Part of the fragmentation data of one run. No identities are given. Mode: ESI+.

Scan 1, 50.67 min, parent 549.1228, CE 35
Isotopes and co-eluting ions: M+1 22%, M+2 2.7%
```
(301.129, 999)
(302.169, 323)
(463.156, 245)
(464.238, 125)
(505.199, 58)
(531.125, 32)
(506.245, 23)
```

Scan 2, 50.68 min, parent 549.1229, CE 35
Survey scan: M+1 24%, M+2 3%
```
(301.123, 999)
(463.133, 251)
(505.229, 53)
(531.232, 34)
```

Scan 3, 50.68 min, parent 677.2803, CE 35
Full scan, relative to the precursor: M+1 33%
```
(659.434, 999)
(645.344, 595)
(632.541, 572)
(658.753, 550)
(501.190, 483)
(615.309, 355)
(617.280, 330)
(494.324, 319)
(596.064, 290)
(643.796, 229)
```

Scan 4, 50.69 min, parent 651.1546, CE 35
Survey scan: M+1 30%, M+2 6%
```
(271.065, 999)
(519.156, 620)
(565.199, 56)
(433.174, 53)
(475.262, 45)
(618.179, 36)
(403.314, 22)
(465.361, 21)
```

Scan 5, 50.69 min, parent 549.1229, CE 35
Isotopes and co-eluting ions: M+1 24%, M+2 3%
```
(301.134, 999)
(302.089, 261)
(463.149, 234)
(464.200, 111)
(505.153, 55)
(506.215, 21)
(531.230, 21)
```

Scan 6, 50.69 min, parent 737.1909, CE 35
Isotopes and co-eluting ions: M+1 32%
```
(519.136, 999)
(271.083, 929)
(433.076, 78)
(489.289, 63)
(651.226, 51)
(475.191, 38)
(605.161, 35)
```

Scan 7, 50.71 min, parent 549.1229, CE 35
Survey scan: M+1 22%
```
(301.120, 999)
(463.148, 253)
(505.252, 50)
(531.147, 31)
```

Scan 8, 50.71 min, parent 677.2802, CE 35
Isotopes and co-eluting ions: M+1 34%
```
(659.348, 999)
(501.265, 304)
(658.451, 238)
(649.381, 197)
(633.432, 178)
(645.317, 135)
(627.240, 119)
(601.530, 105)
(512.077, 97)
(647.449, 83)
```

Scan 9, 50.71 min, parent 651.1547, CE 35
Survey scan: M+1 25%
```
(271.073, 999)
(519.122, 599)
(565.248, 53)
(433.113, 47)
(475.178, 30)
(618.177, 28)
(465.293, 21)
```

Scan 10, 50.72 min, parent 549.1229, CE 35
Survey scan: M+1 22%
```
(301.122, 999)
(302.130, 415)
(463.113, 226)
(464.184, 133)
(505.135, 53)
(531.118, 30)
(506.218, 28)
(532.188, 24)
```

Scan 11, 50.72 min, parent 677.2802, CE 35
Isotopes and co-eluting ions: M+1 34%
```
(660.360, 999)
(659.230, 928)
(516.424, 811)
(646.313, 650)
(649.410, 638)
(648.038, 338)
(645.482, 322)
(583.140, 212)
(495.328, 197)
(586.490, 175)
```

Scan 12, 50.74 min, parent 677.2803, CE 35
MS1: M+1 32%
```
(659.315, 999)
(633.328, 384)
(645.388, 276)
(626.820, 273)
(627.532, 242)
(631.019, 218)
(658.346, 176)
(512.479, 159)
(491.130, 148)
(616.495, 135)
```

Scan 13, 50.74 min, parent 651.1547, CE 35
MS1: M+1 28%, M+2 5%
```
(271.048, 999)
(519.244, 613)
(433.206, 59)
(565.220, 48)
(475.154, 31)
(618.172, 27)
```

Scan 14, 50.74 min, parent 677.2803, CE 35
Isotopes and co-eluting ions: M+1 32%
```
(660.383, 999)
(659.356, 984)
(634.297, 368)
(646.540, 355)
(645.348, 312)
(642.522, 130)
(630.530, 128)
(650.277, 123)
(612.951, 112)
(448.869, 105)
```

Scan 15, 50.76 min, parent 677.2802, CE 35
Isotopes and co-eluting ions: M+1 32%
```
(659.183, 999)
(627.211, 379)
(645.291, 367)
(644.231, 142)
(650.904, 129)
(576.410, 123)
(339.281, 106)
(523.707, 80)
(271.254, 77)
(384.961, 71)
```

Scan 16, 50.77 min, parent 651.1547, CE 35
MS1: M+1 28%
```
(271.077, 999)
(519.170, 598)
(433.095, 49)
(565.169, 48)
(475.122, 32)
(633.237, 20)
```

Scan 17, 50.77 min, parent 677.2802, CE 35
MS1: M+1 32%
```
(660.189, 999)
(646.389, 909)
(659.467, 862)
(502.145, 591)
(645.360, 461)
(628.422, 438)
(500.467, 430)
(627.336, 277)
(661.808, 240)
(403.237, 219)
```

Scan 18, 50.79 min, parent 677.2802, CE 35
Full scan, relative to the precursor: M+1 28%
```
(659.261, 999)
(627.311, 263)
(645.468, 222)
(615.383, 210)
(641.292, 195)
(633.363, 135)
(617.444, 115)
(649.810, 106)
(501.420, 102)
(644.298, 92)
```

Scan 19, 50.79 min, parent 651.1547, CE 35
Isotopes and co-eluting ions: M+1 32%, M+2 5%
```
(271.085, 999)
(519.205, 618)
(433.084, 57)
(565.102, 56)
(475.232, 29)
```

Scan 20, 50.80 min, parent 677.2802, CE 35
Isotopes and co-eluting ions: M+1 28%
```
(659.425, 999)
(660.321, 988)
(642.357, 545)
(645.500, 398)
(633.920, 303)
(433.388, 287)
(272.116, 271)
(632.653, 268)
(546.346, 251)
(641.048, 249)
```

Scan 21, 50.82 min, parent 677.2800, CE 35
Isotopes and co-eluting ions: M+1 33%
```
(659.327, 999)
(645.401, 374)
(642.135, 261)
(627.971, 208)
(633.509, 193)
(654.565, 193)
(632.487, 179)
(271.111, 137)
(501.015, 137)
(603.342, 114)
```

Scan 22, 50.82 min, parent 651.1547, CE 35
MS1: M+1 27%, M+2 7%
```
(271.066, 999)
(519.149, 600)
(565.127, 59)
(433.208, 53)
(475.253, 34)
(403.147, 23)
```

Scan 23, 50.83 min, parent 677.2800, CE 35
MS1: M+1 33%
```
(659.496, 999)
(660.446, 887)
(668.941, 364)
(646.430, 282)
(616.552, 196)
(515.417, 175)
(272.105, 174)
(331.174, 157)
(586.830, 154)
(502.427, 153)
```

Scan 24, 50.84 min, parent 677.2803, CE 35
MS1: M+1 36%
```
(659.222, 999)
(658.306, 273)
(633.301, 222)
(627.469, 216)
(649.531, 186)
(641.402, 184)
(600.449, 170)
(660.417, 167)
(501.241, 162)
(609.781, 150)
```

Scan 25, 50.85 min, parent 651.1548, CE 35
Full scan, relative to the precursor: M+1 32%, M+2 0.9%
```
(271.112, 999)
(519.263, 649)
(433.176, 55)
(565.204, 54)
(475.263, 40)
```

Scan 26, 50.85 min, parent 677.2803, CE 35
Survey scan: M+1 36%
```
(659.474, 999)
(660.514, 774)
(646.150, 347)
(401.173, 253)
(664.436, 200)
(645.318, 197)
(634.541, 165)
(430.407, 155)
(500.678, 153)
(669.523, 149)
```

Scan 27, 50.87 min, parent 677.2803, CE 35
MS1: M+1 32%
```
(659.311, 999)
(633.450, 332)
(641.357, 269)
(627.497, 254)
(658.411, 251)
(632.298, 169)
(645.247, 130)
(501.266, 125)
(634.836, 121)
(660.149, 110)
```

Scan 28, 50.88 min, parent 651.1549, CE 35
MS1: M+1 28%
```
(271.159, 999)
(519.161, 588)
(565.097, 57)
(433.202, 54)
(475.220, 22)
```

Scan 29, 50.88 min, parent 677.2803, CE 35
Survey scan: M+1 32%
```
(659.281, 999)
(660.399, 970)
(512.436, 276)
(522.192, 223)
(646.247, 203)
(520.429, 187)
(617.484, 175)
(628.291, 174)
(619.516, 166)
(385.225, 159)
```

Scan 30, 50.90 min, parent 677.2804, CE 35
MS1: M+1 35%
```
(659.224, 999)
(627.457, 798)
(658.307, 636)
(645.458, 360)
(501.325, 256)
(589.947, 217)
(271.117, 201)
(515.373, 198)
(511.188, 196)
(573.565, 194)
```

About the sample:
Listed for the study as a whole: Petroselinum crispum, blank sample
Instrument: LTQ-FT (Thermo Fisher Scientific)
Run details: tissue: shoot; cultivar: Paramount; organism: Petroselinum crispum; treatment: cultivation shelf grown
Study: LC-MS analysis of parsley
Repository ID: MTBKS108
